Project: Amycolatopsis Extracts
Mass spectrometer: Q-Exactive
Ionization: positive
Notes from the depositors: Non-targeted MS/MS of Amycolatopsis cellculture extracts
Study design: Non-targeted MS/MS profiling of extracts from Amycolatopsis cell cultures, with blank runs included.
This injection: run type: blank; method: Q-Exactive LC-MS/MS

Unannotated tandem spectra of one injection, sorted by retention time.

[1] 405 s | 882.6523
> 204.175 24
> 222.186 4
> 302.151 100
> 882.660 19

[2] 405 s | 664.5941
> 89.060 5
> 149.096 8
> 153.055 10
> 181.050 8
> 191.107 10
> 209.117 88
> 219.102 7
> 237.112 100
> 265.180 8
> 293.174 29
> 489.394 15
> 507.403 13
> 562.453 11
> 563.467 19
> 619.530 3

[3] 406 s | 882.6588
> 204.175 26
> 222.185 4
> 302.151 100
> 882.656 17

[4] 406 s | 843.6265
> 121.137 5
> 228.185 8
> 263.068 97
> 437.889 6
> 645.556 37
> 825.617 11
> 843.626 100

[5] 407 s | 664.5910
> 111.044 3
> 149.096 6
> 153.055 7
> 163.112 4
> 181.050 9
> 191.107 9
> 209.117 97
> 219.102 8
> 237.112 100
> 265.180 7
> 293.175 26
> 447.347 3
> 461.401 3
> 489.394 17
> 507.405 11
> 562.454 5
> 563.468 18

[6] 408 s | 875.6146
> 130.035 5
> 228.906 6
> 465.332 7
> 471.287 100
> 598.555 7
> 645.335 7
> 857.607 29
> 875.618 36

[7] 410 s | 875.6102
> 99.960 5
> 105.871 5
> 364.429 5
> 463.905 6
> 465.338 9
> 471.288 100
> 569.354 6
> 843.610 8
> 857.600 27
> 875.602 40

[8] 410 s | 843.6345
> 81.070 11
> 173.120 14
> 225.825 12
> 251.735 13
> 263.068 100
> 503.245 50
> 565.243 75
> 618.870 13
> 645.564 16
> 750.886 15
> 767.550 14
> 825.614 20

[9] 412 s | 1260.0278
> 527.371 11
> 585.454 15
> 641.512 100

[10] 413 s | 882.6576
> 204.175 25
> 222.185 5
> 302.151 100
> 882.660 19

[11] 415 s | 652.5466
> 137.096 7
> 161.096 5
> 165.091 13
> 193.086 7
> 207.102 27
> 225.111 9
> 235.097 6
> 245.154 9
> 253.107 22
> 263.164 23
> 283.263 5
> 291.159 9
> 297.279 13
> 309.169 100
> 311.293 13
> 365.231 11
> 561.452 24
> 617.514 29

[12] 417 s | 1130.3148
> 91.057 100
> 149.045 26
> 167.055 72
> 221.084 25
> 225.043 72
> 239.095 91
> 240.095 28
> 285.008 32
> 299.061 99
> 300.062 33
> 301.059 24
> 355.071 72
> 356.071 34
> 357.068 26
> 359.029 58
> 360.028 23
> 361.025 26
> 429.089 33

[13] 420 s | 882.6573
> 204.175 28
> 222.185 6
> 302.151 100
> 882.658 20

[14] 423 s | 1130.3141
> 91.057 100
> 149.045 25
> 167.056 64
> 225.043 53
> 239.095 90
> 240.095 19
> 285.009 30
> 299.061 87
> 300.062 32
> 301.059 26
> 355.070 72
> 356.071 27
> 357.069 23
> 359.029 62
> 360.028 21
> 361.025 24
> 429.091 24
> 431.086 18

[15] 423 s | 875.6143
> 253.179 5
> 318.817 5
> 381.234 7
> 468.868 5
> 472.294 4
> 515.576 6
> 538.338 6
> 539.351 100
> 556.353 6
> 645.553 5
> 710.577 6
> 775.527 7
> 825.314 5
> 843.591 10
> 857.598 25
> 864.121 6

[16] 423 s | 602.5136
> 149.060 3
> 161.060 11
> 203.070 100
> 217.123 4
> 221.081 27
> 239.092 6
> 259.133 17
> 277.143 4

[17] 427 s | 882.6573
> 204.175 32
> 222.185 5
> 302.151 100
> 882.660 17

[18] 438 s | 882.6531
> 204.175 29
> 222.186 8
> 302.151 100
> 882.659 20

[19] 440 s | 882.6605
> 204.175 27
> 222.185 6
> 302.151 100
> 882.661 16

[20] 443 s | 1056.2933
> 91.057 100
> 149.045 14
> 167.056 69
> 221.085 12
> 225.043 48
> 239.095 82
> 240.095 27
> 281.051 10
> 285.009 35
> 299.062 94
> 300.061 37
> 301.060 25
> 355.070 86
> 356.072 30
> 357.069 28
> 359.028 45
> 360.030 22
> 429.085 11

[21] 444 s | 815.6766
> 95.086 9
> 265.177 11
> 279.193 9
> 281.060 2
> 293.211 3
> 559.435 14
> 734.278 3
> 815.676 100

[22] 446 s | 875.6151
> 77.998 4
> 209.021 23
> 263.068 100
> 263.199 9
> 289.214 19
> 331.261 14
> 357.278 7
> 379.880 5
> 486.272 5
> 503.277 7
> 553.327 6
> 571.338 22
> 659.533 7
> 675.477 5
> 677.549 5
> 843.580 12
> 857.600 22
> 875.617 22

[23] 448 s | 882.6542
> 204.175 31
> 222.186 6
> 302.151 100
> 882.659 17

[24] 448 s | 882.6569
> 204.175 25
> 222.185 6
> 302.151 100
> 882.656 17

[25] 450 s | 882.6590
> 204.175 30
> 222.186 6
> 302.151 100
> 882.659 20

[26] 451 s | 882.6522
> 204.175 29
> 222.185 7
> 302.151 100
> 882.657 20

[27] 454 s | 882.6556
> 204.175 29
> 222.186 5
> 302.151 100
> 882.658 18

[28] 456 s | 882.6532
> 204.175 33
> 222.185 6
> 302.151 100
> 882.658 18

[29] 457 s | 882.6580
> 204.175 28
> 222.186 6
> 302.151 100
> 882.657 16

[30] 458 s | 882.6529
> 204.175 29
> 222.186 5
> 302.151 100
> 882.660 16
